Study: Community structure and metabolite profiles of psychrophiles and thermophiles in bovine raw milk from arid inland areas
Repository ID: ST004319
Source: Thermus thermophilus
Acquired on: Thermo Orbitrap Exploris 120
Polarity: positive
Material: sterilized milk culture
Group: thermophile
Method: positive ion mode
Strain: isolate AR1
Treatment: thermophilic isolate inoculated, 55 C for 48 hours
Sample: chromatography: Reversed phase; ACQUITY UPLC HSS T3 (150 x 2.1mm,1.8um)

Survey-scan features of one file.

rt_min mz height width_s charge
4.77 290.2696 4.2e5 2 1
4.77 111.0204 7.8e5 6 -
4.78 110.0202 2.3e6 2 -
4.82 110.0202 2.3e6 5 -
4.82 313.1265 4.3e5 2 1
4.87 269.1366 6.5e5 3 1
4.92 111.0204 8.6e5 3 -
4.93 415.1720 4.6e5 2 1
4.93 110.0202 2.3e6 8 -
4.94 226.1807 4.1e6 2 1
4.94 266.1732 9.3e5 2 1
4.95 244.1912 2.1e6 2 1
4.96 111.0204 9.1e5 2 -
4.98 359.3277 5.9e5 2 1
4.98 111.0204 1.1e6 2 -
4.99 112.0181 4.1e5 3 -
5.02 110.0202 2.3e6 1 -
5.04 242.2847 1.1e6 2 1
5.06 362.3272 7.8e5 2 1
5.06 318.3008 1.9e6 2 1
5.08 111.0204 1.2e6 5 -
5.08 236.1625 6.6e5 4 1
5.08 214.1806 4.7e5 5 1
5.09 111.0203 1.3e6 2 -
5.09 112.0181 5.3e5 7 -
5.10 251.2010 9.1e5 2 1
5.10 269.2116 5.2e5 2 1
5.13 274.2746 2.3e7 2 1
5.13 285.2905 1.9e6 3 1
5.14 100.0114 5.2e5 2 -
5.14 429.1875 4.7e5 3 1
5.14 112.0181 6.8e5 3 -
5.15 118.0868 4.3e5 2 -
5.15 318.3008 8.6e6 2 1
5.15 230.2482 4.8e6 2 1
5.15 334.2958 1.7e6 3 1
5.16 340.2828 1.1e6 2 1
5.16 163.0392 3.7e6 4 1
5.17 290.2695 3.8e6 2 1
5.17 362.3272 1.6e6 3 1
5.18 112.0181 6.6e5 3 -
5.18 111.0204 1.6e6 5 -
5.20 139.1120 8.1e5 3 1
5.21 110.0202 2.8e6 14 -
5.21 111.0204 1.9e6 3 -
5.22 272.2590 9.6e5 2 1
5.22 112.0181 7.5e5 3 -
5.24 124.0871 1.3e6 2 -
5.24 113.9638 6.7e5 11 -
5.24 100.0118 6.3e5 2 -
5.25 324.2361 1.2e6 2 1
5.25 302.2695 4.3e5 3 1
5.26 343.2961 1.8e6 3 1
5.26 288.2902 1.1e8 2 1
5.26 112.0181 9.5e5 3 -
5.26 100.0113 8.7e5 4 -
5.26 332.3167 5.4e5 3 1
5.27 368.3531 5.0e5 2 1
5.28 244.2639 2.7e7 2 1
5.28 124.0871 1.4e6 6 -
5.30 256.2640 6.1e5 3 1
5.30 210.1856 4.3e5 4 1
5.31 110.0202 2.6e6 4 -
5.31 118.0864 5.2e5 9 -
5.32 310.2720 6.9e5 3 1
5.32 288.2901 1.4e8 2 1
5.32 149.0235 2.1e6 3 1
5.32 223.0968 6.4e5 3 1
5.33 112.0181 1.0e6 5 -
5.33 286.2746 6.1e5 3 -
5.33 214.2533 5.2e5 3 1
5.34 332.3165 2.4e6 2 1
5.34 100.0113 9.6e5 5 -
5.35 244.2639 2.4e7 2 1
5.35 111.5204 1.1e6 1 -
5.35 304.2851 2.8e7 3 1
5.36 228.1962 2.0e7 4 1
5.36 193.1590 1.3e6 4 1
5.36 211.1696 1.1e6 4 1
5.36 175.1484 8.3e5 4 1
5.37 250.1782 1.1e7 4 1
5.37 163.1121 1.5e6 2 1
5.37 443.2336 1.2e6 2 1
5.38 111.5193 1.4e6 2 -
5.38 336.2610 1.1e6 5 1
5.38 100.0112 9.4e5 1 -
5.38 316.2852 8.9e5 3 1
5.38 111.0204 2.4e6 8 -
5.39 302.2696 1.1e6 3 1
5.40 336.5955 7.1e5 4 3
5.41 279.0939 1.2e6 3 1
5.41 301.0759 4.7e5 3 1
5.41 111.0204 2.3e6 3 -
5.41 286.2747 2.0e6 2 1
5.41 110.0202 1.9e6 3 -
5.42 113.9638 5.4e5 3 -
5.43 364.2676 7.3e5 2 1
5.44 324.2362 7.1e6 2 1
5.46 113.9638 4.3e5 3 -
5.46 111.0204 2.3e6 1 -
5.46 124.0871 1.5e6 6 -
5.48 223.0642 6.3e5 2 -
5.48 327.1422 4.1e5 2 1
5.51 302.3060 2.1e6 2 1
5.52 318.3009 6.2e5 4 1
5.52 100.0113 1.1e6 1 -
5.53 346.3323 4.1e5 2 1
5.53 158.1542 2.7e6 3 1
5.54 111.5193 1.9e6 3 1
5.54 258.2796 9.1e5 3 1
5.55 111.0204 2.7e6 6 -
5.58 100.0113 1.1e6 4 -
5.58 112.0181 1.1e6 14 -
5.58 433.1825 4.1e5 3 1
5.59 111.5194 2.2e6 6 -
5.59 438.1379 6.2e5 3 1
5.60 112.0193 1.0e6 1 -
5.61 364.2677 9.5e5 2 1
5.61 111.0204 2.7e6 4 -
5.62 100.5101 4.9e5 51 -
5.63 111.0204 2.9e6 2 -
5.63 100.0113 1.4e6 4 -
5.64 316.3215 7.0e7 2 1
5.64 157.9887 6.5e5 49 -
5.65 272.2954 1.6e7 3 1
5.65 110.0202 1.7e6 5 -
5.66 111.0204 3.1e6 3 -
5.66 226.1231 1.2e6 2 1
5.67 437.1942 1.4e6 2 1
5.67 415.2122 5.5e5 2 1
5.67 172.1699 8.9e5 3 1
5.69 316.3407 4.8e5 2 -
5.69 110.0202 1.6e6 5 -
5.69 316.3457 4.4e5 3 1
5.70 111.5193 2.3e6 5 1
5.70 100.0113 1.3e6 6 -
5.70 112.0181 1.2e6 11 -
5.70 338.3036 6.7e5 2 1
5.71 362.2985 4.1e6 3 2
5.71 360.3480 9.7e5 2 1
5.71 723.5890 8.1e5 3 1
5.72 332.3166 1.2e7 3 1
5.72 272.2954 1.1e7 3 1
5.72 185.9837 4.7e5 47 -
5.73 492.2941 7.4e5 3 1
5.73 304.3005 7.8e5 3 1
5.73 340.2851 5.0e5 3 2
5.74 327.0088 6.7e5 3 1
5.74 297.1678 4.1e5 2 1
5.75 330.3010 5.8e5 3 1
5.76 452.1536 4.2e5 3 1
5.77 551.2989 5.3e5 2 1
5.77 314.3060 1.1e6 3 1
5.77 511.3061 4.7e5 2 1
5.78 111.0204 2.6e6 2 -
5.79 111.5194 2.4e6 5 -
5.79 110.0202 1.3e6 6 -
5.79 374.3637 5.6e5 2 1
5.79 393.2869 1.8e7 2 1
5.79 376.2601 1.8e7 2 1
5.79 421.3182 9.7e6 3 1
5.79 100.0113 1.2e6 4 -
5.79 768.5390 1.2e6 2 1
5.79 419.3024 6.6e5 2 1
5.80 398.2421 1.9e7 2 1
5.80 111.0204 2.8e6 2 -
5.80 773.4946 1.1e6 2 1
5.82 179.1070 1.7e6 2 1
5.85 111.0204 2.6e6 2 -
5.85 437.1941 2.3e7 3 1
5.85 453.1682 1.3e6 3 1
5.85 100.0112 1.1e6 1 -
5.85 846.4436 7.1e5 2 1
5.86 415.2123 2.2e7 3 1
5.86 460.2702 1.1e7 3 1
5.86 432.2388 8.0e6 3 1
5.86 851.3989 3.2e6 2 1
5.86 119.0856 5.3e5 3 -
5.86 281.1388 5.0e5 3 1
5.87 330.3374 1.4e7 3 1
5.87 111.0204 2.5e6 4 -
5.87 112.0181 1.0e6 8 -
5.88 100.0113 1.1e6 11 -
5.88 374.3637 8.5e5 3 1
5.88 281.2957 4.2e5 3 1
5.89 111.5194 2.0e6 2 1
5.89 256.2277 9.3e5 4 1
5.89 346.3323 9.1e5 3 1
5.90 286.3110 2.0e6 3 1
5.90 419.3145 5.5e5 3 2
5.90 278.2096 4.2e5 4 1
5.91 323.1472 1.5e6 5 1
5.91 318.1917 4.7e5 4 1
5.93 111.0203 2.1e6 2 -
5.94 376.3141 6.0e5 3 2
5.95 242.2847 5.7e5 3 1
5.95 288.2539 1.4e6 2 1
5.97 415.2124 4.5e6 3 1
5.97 851.3993 6.6e5 2 1
5.97 437.1943 5.3e6 3 1
5.97 238.2170 5.8e5 3 1
5.97 314.3061 4.6e5 3 1
5.98 183.0808 6.5e5 3 1
5.99 344.3166 1.0e6 3 1
5.99 344.3529 5.7e5 2 1
6.02 256.3004 1.4e6 3 1
6.02 111.0204 1.8e6 2 -
6.03 751.6203 4.6e5 3 1
6.03 376.3141 1.6e6 3 2
6.05 111.0204 1.7e6 2 -
6.05 332.3319 4.2e5 3 1
6.06 302.2696 6.3e5 4 1
6.08 270.3161 9.6e5 3 1
6.09 177.1278 1.6e6 3 1
6.10 195.1020 8.9e6 2 1
6.10 167.0706 3.0e6 2 1
6.11 284.3317 4.7e5 4 1
6.12 193.1227 5.2e5 4 1
6.13 402.3949 8.0e5 3 1
6.14 302.2695 2.2e6 3 1
6.18 223.0641 6.9e5 2 -
6.18 100.0113 4.9e5 8 -
6.18 297.0831 4.6e5 2 1
6.20 573.4888 5.7e5 71 -
6.21 386.3271 4.1e5 3 1
6.21 358.3686 2.1e7 3 1
6.21 440.4105 1.7e7 3 1
6.22 402.3948 9.9e5 2 1
6.22 484.4368 9.7e5 3 1
6.23 124.0871 3.9e6 31 -
6.24 197.0964 1.7e6 2 1
6.24 374.3634 7.6e5 3 1
6.24 251.2010 2.8e6 3 1
6.24 269.2116 1.8e6 3 1
6.25 314.3423 2.6e6 3 1
6.25 110.0202 9.7e5 16 -
6.25 338.3425 4.4e7 17 1
6.25 306.2433 1.6e6 2 1
6.26 302.2694 7.0e5 3 1
6.29 253.1803 3.6e6 3 1
6.29 110.0201 1.2e6 2 -
6.29 223.9888 8.4e5 114 -
6.29 197.1176 6.9e5 3 1
6.29 356.3529 6.2e5 3 1
6.29 340.3486 1.3e6 15 -
6.29 200.2013 1.7e6 2 1
6.29 342.3372 5.5e5 3 1
6.29 321.3157 4.4e5 16 -
6.32 540.4268 5.7e6 3 1
6.32 270.3160 1.2e6 4 1
6.34 315.1961 1.2e6 3 1
6.34 584.4529 9.3e5 2 1
6.35 379.3367 6.2e5 30 1
6.36 284.3317 9.4e6 4 1
6.36 327.0789 4.1e5 3 1
6.37 816.2813 3.1e6 2 1
6.37 821.2368 1.4e6 2 1
6.37 844.3129 9.5e5 2 1
6.37 437.3746 5.3e5 2 1
6.37 459.3566 7.4e5 3 1
6.38 297.2430 5.0e5 5 1
6.39 334.2749 1.1e6 3 1
6.40 399.3596 1.1e6 5 1
6.40 476.2990 2.6e6 2 1
6.42 298.3474 7.5e6 4 1
6.42 813.6856 7.6e5 68 -
6.43 267.1724 5.9e5 3 1
6.43 251.2010 5.1e5 3 1
6.44 284.2954 1.0e7 8 1
6.44 312.3631 9.8e5 4 1
6.45 687.5025 4.1e5 7 -
6.46 271.2273 6.4e5 3 1
6.52 441.3737 4.4e5 14 -
6.52 235.1697 7.2e6 3 1
6.52 326.3787 9.2e5 3 1
6.52 204.1386 1.2e6 2 1
6.53 468.4419 1.2e7 3 1
6.53 249.1854 3.0e6 3 1
6.54 512.4682 7.3e5 3 1
6.54 312.2539 6.9e5 3 1
6.58 316.2852 1.4e6 3 1
6.58 883.3583 5.5e5 3 1
6.58 878.4032 5.1e5 2 1
6.59 295.2273 5.4e5 3 1
6.61 347.3147 5.5e5 6 -
6.62 365.1366 4.5e6 4 1
6.62 163.0756 1.2e6 4 1
6.62 414.3587 9.1e5 3 1
6.62 343.1546 4.8e5 4 1
6.62 388.2127 4.5e5 3 1
6.63 346.3111 1.8e6 7 -
6.63 521.1186 9.2e5 11 1
6.64 221.1540 4.6e5 3 -
6.64 502.3454 5.0e5 6 -
6.64 399.2514 4.3e5 3 1
6.65 368.4258 8.8e5 3 1
6.65 479.2696 5.8e5 6 1
6.65 457.2877 1.1e6 6 -
6.65 396.4208 5.7e5 4 1
6.66 311.3145 7.6e5 6 -
6.66 554.4428 1.4e6 3 1
6.66 969.3961 7.8e5 3 1
6.66 538.1434 5.7e5 12 1
6.66 964.4405 5.6e5 2 1
6.67 219.1748 1.3e6 3 1
6.68 568.4584 5.1e6 3 1
6.68 310.3111 3.2e6 6 -
6.68 374.2486 7.7e5 6 1
6.68 410.4364 4.4e5 2 1
6.69 266.2484 6.6e5 5 -
6.72 406.2810 2.3e6 3 1
6.72 383.2049 2.3e7 3 1
6.72 361.2229 8.5e6 3 1
6.72 378.2495 1.8e6 3 1
6.72 259.1545 1.3e6 2 1
6.72 612.4848 6.8e5 3 -
6.72 743.4197 5.1e5 2 1
6.72 185.0811 4.8e5 2 -
6.73 312.3631 2.1e6 6 1
6.74 109.0225 6.3e5 7 -
6.74 536.1664 1.1e6 39 -
6.74 672.4683 4.5e5 63 -
6.76 302.2695 6.3e5 3 1
6.76 180.0383 7.4e5 3 2
6.76 359.0695 4.6e5 3 -
6.77 279.1596 3.6e7 3 1
6.77 149.0235 2.8e7 3 1
6.77 306.1192 1.9e6 2 2
6.77 684.4149 1.7e6 3 2
6.77 330.3009 1.4e6 3 1
6.77 690.5073 9.8e5 48 -
6.77 656.6197 7.6e5 31 -
6.77 318.0428 7.5e5 3 -
6.77 297.2429 7.2e5 6 1
6.77 326.6325 6.5e5 2 2
6.77 405.2642 6.0e5 38 -
6.77 205.0863 1.5e7 3 1
6.77 208.0696 2.4e6 3 2
6.77 692.5229 7.4e5 65 -
6.77 786.6018 5.1e5 60 -
6.78 675.4963 7.3e5 61 -
6.78 576.5078 5.1e5 54 -
6.78 688.4919 4.7e5 58 -
6.79 577.5201 1.1e6 70 1
6.79 551.5044 7.5e5 68 1
6.79 926.7094 4.8e5 10 -
6.79 326.3788 1.6e6 6 1
6.79 575.5045 1.2e6 62 -
6.80 814.6887 4.5e5 62 1
6.82 684.6512 4.7e5 27 -
6.82 424.2785 1.1e6 40 -
6.82 339.2087 5.8e5 2 -
6.82 324.3267 5.4e5 8 -
6.83 698.4825 5.1e5 23 -
6.83 175.0157 5.0e5 5 -
6.83 235.1697 4.3e5 3 -
6.83 657.6238 4.1e5 15 -
6.83 113.9638 1.8e6 11 -
6.83 214.2169 6.8e5 3 -
6.84 303.1812 1.3e6 2 1
6.84 713.5200 8.2e5 7 -
6.84 788.6163 6.7e5 59 -
6.84 326.1972 5.9e5 3 -
6.84 691.5422 4.9e5 6 -
6.85 113.9638 1.8e6 4 -
6.85 469.4260 1.2e6 8 1
6.85 367.2631 9.6e5 34 -
6.85 110.5220 1.1e6 30 -
6.85 546.8423 6.7e5 21 -
6.85 283.2636 5.4e5 4 -
6.86 110.0202 1.2e7 20 -
6.86 474.3258 5.8e5 14 -
6.86 367.7648 4.6e5 14 -
6.86 544.8417 5.3e5 17 -
6.87 256.2640 9.7e5 11 -
6.88 537.1670 5.6e5 32 -
6.88 392.9136 4.4e5 2 -
6.89 272.2590 5.5e6 9 1
6.89 545.3392 5.1e6 29 2
6.89 508.5824 5.7e5 29 -
6.89 335.2588 5.3e5 38 -
6.89 330.3010 4.2e5 3 -
6.90 170.1179 5.7e5 3 -
6.90 109.5217 5.6e5 21 -
6.90 172.1336 5.6e5 2 -
6.91 111.0204 2.6e6 24 -
6.91 546.3418 1.6e6 20 -
6.91 851.4142 5.3e5 4 -
6.91 561.1119 4.2e5 2 -
6.92 285.2988 8.6e6 5 -
6.92 228.2326 1.5e6 3 1
6.93 279.2323 4.9e5 3 -
6.93 946.7435 7.3e5 5 1
6.94 284.2954 4.5e7 5 -
6.94 109.0225 9.0e5 17 -
6.94 286.3021 9.0e5 5 -
6.95 376.3219 1.0e6 5 -
6.95 396.4571 5.6e5 4 1
6.95 299.2587 5.5e5 4 -
6.97 400.7189 5.5e5 11 -
